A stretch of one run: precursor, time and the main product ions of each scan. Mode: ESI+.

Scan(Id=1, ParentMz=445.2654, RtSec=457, mass=np.array([73.051,116.069,130.091,139.045,144.104,147.062,161.052,186.094,192.107,209.085,214.088,229.156,249.075,275.140,277.103,324.979,341.018,341.031]), h=np.array([18,16,32,13,54,14,19,69,10,11,11,23,18,43,12,40,100,34]))

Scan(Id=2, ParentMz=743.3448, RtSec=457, mass=np.array([86.098,132.103,195.077,213.084,224.164,241.085,243.126,308.152,354.154,354.175,372.139,372.173,372.204]), h=np.array([15,35,18,18,4,19,9,5,3,6,7,100,5]))

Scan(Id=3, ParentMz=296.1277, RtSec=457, mass=np.array([53.042,81.035,149.018,164.107,296.125]), h=np.array([12,100,1,3,18]))

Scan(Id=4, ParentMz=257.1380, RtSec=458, mass=np.array([56.053,70.068,71.073,84.047,85.049,144.099,145.108,146.106,147.089,158.095,170.071,181.077,181.096,183.102,211.057,213.133,214.136,214.146]), h=np.array([7,90,27,36,9,23,24,30,18,6,26,20,20,13,36,100,14,7]))

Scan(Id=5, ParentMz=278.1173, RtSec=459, mass=np.array([84.079,84.961,91.054,92.057,133.028,145.028,149.053,164.078,164.961,186.092,188.098,260.116]), h=np.array([45,45,63,63,19,89,100,84,21,89,22,53]))

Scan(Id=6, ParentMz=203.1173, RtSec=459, mass=np.array([68.051,77.038,91.049,91.062,106.065,131.054,132.038,133.073,133.082,159.091,161.062,161.074,162.074,173.074,175.081,175.114,175.123]), h=np.array([7,15,16,32,26,19,10,29,29,10,100,63,74,33,33,66,55]))

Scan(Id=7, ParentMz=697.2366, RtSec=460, mass=np.array([97.031,145.019,177.054,178.056,309.079,309.095,310.102,349.076,391.080,409.109,427.107,442.140,463.093,511.125,529.133,547.152,679.308,697.246]), h=np.array([9,12,100,53,13,73,77,11,17,12,15,41,13,10,70,14,15,19]))

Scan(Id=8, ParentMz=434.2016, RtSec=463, mass=np.array([83.046,85.031,135.089,149.094,161.059,163.028,167.068,177.096,178.085,181.099,191.104,193.085,219.058,219.100,237.111,269.127,416.168,434.198]), h=np.array([22,11,14,33,15,28,21,41,12,16,51,56,18,81,100,10,18,19]))

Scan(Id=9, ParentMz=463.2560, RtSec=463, mass=np.array([70.067,86.099,141.101,157.130,169.097,181.118,185.123,187.103,209.094,220.106,244.120,249.159,255.118,255.132,282.177,282.193,295.163,366.212]), h=np.array([35,26,41,17,100,22,6,7,10,11,13,6,9,6,41,12,48,7]))

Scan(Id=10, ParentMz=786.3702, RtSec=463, mass=np.array([243.126,277.115,278.119,295.148,449.108,531.218,531.245,532.210,532.235,532.258]), h=np.array([2,100,40,2,4,3,13,2,18,9]))

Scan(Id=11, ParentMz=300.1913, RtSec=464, mass=np.array([56.052,70.067,84.046,86.095,116.069,117.069,135.047,144.101,157.139,181.097,209.094,216.041,254.094,255.132,255.155,282.095,284.033,284.061]), h=np.array([7,69,30,2,13,5,3,100,4,67,54,5,5,84,4,11,6,6]))

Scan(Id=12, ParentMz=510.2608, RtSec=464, mass=np.array([70.068,84.047,85.043,144.100,145.108,181.097,182.101,189.097,209.091,210.093,213.125,254.046,255.132,256.094,256.135,278.120,464.143,510.261]), h=np.array([13,4,3,37,10,19,24,4,51,23,9,5,84,3,100,4,9,13]))

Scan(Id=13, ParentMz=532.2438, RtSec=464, mass=np.array([133.050,234.115,255.135,277.117,278.117,316.187,339.136,346.112,440.047,514.262,515.150]), h=np.array([3,3,5,85,100,4,4,1,4,3,4]))

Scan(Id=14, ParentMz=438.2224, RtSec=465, mass=np.array([84.082,86.092,119.045,130.086,136.075,137.065,166.121,183.082,184.131,233.095,263.125,281.148,293.130,293.151,309.137,321.135,392.201,438.226]), h=np.array([34,9,5,100,73,8,31,7,8,5,11,19,6,72,6,12,7,14]))

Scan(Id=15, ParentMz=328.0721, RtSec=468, mass=np.array([70.067,72.082,86.098,98.984,125.996,144.095,153.067,163.084,169.131,181.073,183.149,209.071,210.007,211.144,231.174,264.052,264.085,281.020]), h=np.array([100,15,23,14,9,8,7,10,33,12,50,41,15,8,19,7,17,9]))

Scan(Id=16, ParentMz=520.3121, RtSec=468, mass=np.array([70.067,86.098,98.059,116.075,126.056,167.114,183.148,195.110,211.143,213.122,308.193,309.201,310.078,310.174,405.235,405.250,407.226,520.308]), h=np.array([14,3,4,3,9,4,11,7,15,46,11,2,2,100,4,3,54,86]))

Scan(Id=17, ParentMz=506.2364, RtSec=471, mass=np.array([84.961,136.068,206.009,249.090,250.091,261.112,267.095,268.092,269.032,278.079,295.044,295.096,296.100,314.110,460.223,462.213,488.243,506.243]), h=np.array([9,11,7,31,43,6,16,7,6,11,8,100,94,7,8,10,8,14]))

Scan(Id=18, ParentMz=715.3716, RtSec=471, mass=np.array([84.963,238.016,249.090,267.103,295.061,295.096,313.107,459.232,505.233,523.250,552.155,715.366]), h=np.array([1,1,13,4,1,100,9,4,90,1,1,2]))

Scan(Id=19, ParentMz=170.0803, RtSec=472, mass=np.array([55.021,56.049,57.076,68.045,68.052,69.036,70.062,70.071,80.049,86.062,93.058,110.057,124.072,124.081,152.068]), h=np.array([6,3,6,2,5,12,6,2,3,8,2,100,11,3,25]))

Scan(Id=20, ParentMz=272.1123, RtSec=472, mass=np.array([108.046,128.056,129.067,130.068,137.019,154.061,155.069,169.084,172.072,190.085,198.088,199.094,208.091,211.092,212.152,226.098,250.090,254.112]), h=np.array([16,18,16,11,15,13,14,28,20,34,17,100,10,14,10,16,17,17]))

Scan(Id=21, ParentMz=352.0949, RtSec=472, mass=np.array([123.985,125.069,125.999,136.077,169.004,181.008,206.987,207.115,209.002,209.035,211.017,233.039,235.054,237.035,265.061,267.079,285.092,311.069]), h=np.array([4,3,6,3,4,6,4,4,32,5,46,4,5,13,7,100,4,63]))

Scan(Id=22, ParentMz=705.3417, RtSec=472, mass=np.array([249.091,267.095,267.114,285.067,303.060,303.079,449.192,459.231,473.245,475.193,477.231,495.096,495.113,495.160,495.198,513.203,513.225,687.261]), h=np.array([29,4,2,48,2,5,2,26,1,3,2,1,1,3,100,6,1,3]))

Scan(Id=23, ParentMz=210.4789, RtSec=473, mass=np.array([69.074,70.067,82.067,86.091,86.098,98.060,125.072,126.080,137.069,138.127,150.087,153.062,153.068,154.073,155.082,155.152,183.148,194.117]), h=np.array([7,100,5,3,23,22,7,3,5,66,3,7,4,63,4,23,44,10]))

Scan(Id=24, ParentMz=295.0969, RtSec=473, mass=np.array([84.961,110.059,117.061,120.083,124.008,147.082,162.106,169.009,177.101,191.019,211.137,223.132,249.089,259.075,267.099,267.111,277.157,295.100]), h=np.array([50,5,8,12,3,4,6,4,4,7,9,7,100,10,19,5,13,59]))

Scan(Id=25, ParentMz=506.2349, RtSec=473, mass=np.array([84.961,206.014,211.140,215.079,249.086,250.094,267.109,268.115,277.118,283.076,295.096,296.098,313.113,314.102,460.227,460.253,488.219,506.232]), h=np.array([11,3,4,3,24,29,8,3,2,3,64,100,10,3,6,4,7,26]))

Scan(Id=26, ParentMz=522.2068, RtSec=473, mass=np.array([209.004,210.001,211.014,212.020,213.125,265.058,267.076,268.074,310.165,311.066,311.179,312.073,312.195,407.206,409.234,476.199,494.217,504.219]), h=np.array([6,11,10,11,11,6,17,26,6,35,11,53,9,7,7,100,9,8]))

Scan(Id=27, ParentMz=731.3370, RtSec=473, mass=np.array([265.077,265.095,267.079,311.070,329.067,415.178,459.191,475.167,475.201,483.100,493.221,521.156,521.200,521.305,685.163,687.324,713.251,731.347]), h=np.array([5,3,20,77,3,5,12,8,86,5,5,4,100,12,5,6,5,29]))

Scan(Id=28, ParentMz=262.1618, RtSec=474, mass=np.array([56.054,69.069,81.035,116.067,144.082,144.102,170.063,174.095,174.112,175.124,176.130,244.144]), h=np.array([3,24,10,4,41,100,15,15,40,35,20,6]))

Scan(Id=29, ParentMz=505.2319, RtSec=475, mass=np.array([84.960,165.028,193.027,193.134,211.141,221.099,238.037,249.091,251.090,267.105,277.085,294.161,295.095,313.104,459.217,459.238]), h=np.array([6,1,1,1,1,2,1,43,2,6,1,2,100,8,2,1]))

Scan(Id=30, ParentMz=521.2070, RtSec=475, mass=np.array([70.065,126.054,209.003,211.014,213.123,214.122,237.028,265.068,267.078,310.175,311.067,311.175,408.231,473.179,475.198,493.194,493.214,521.214]), h=np.array([5,5,13,13,12,5,6,5,49,21,64,16,14,4,100,5,6,10]))

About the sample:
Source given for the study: vinegar
Acquired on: Agilent 5977B,  TripleTOF5600
Sample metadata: material: commercial vinegar
Data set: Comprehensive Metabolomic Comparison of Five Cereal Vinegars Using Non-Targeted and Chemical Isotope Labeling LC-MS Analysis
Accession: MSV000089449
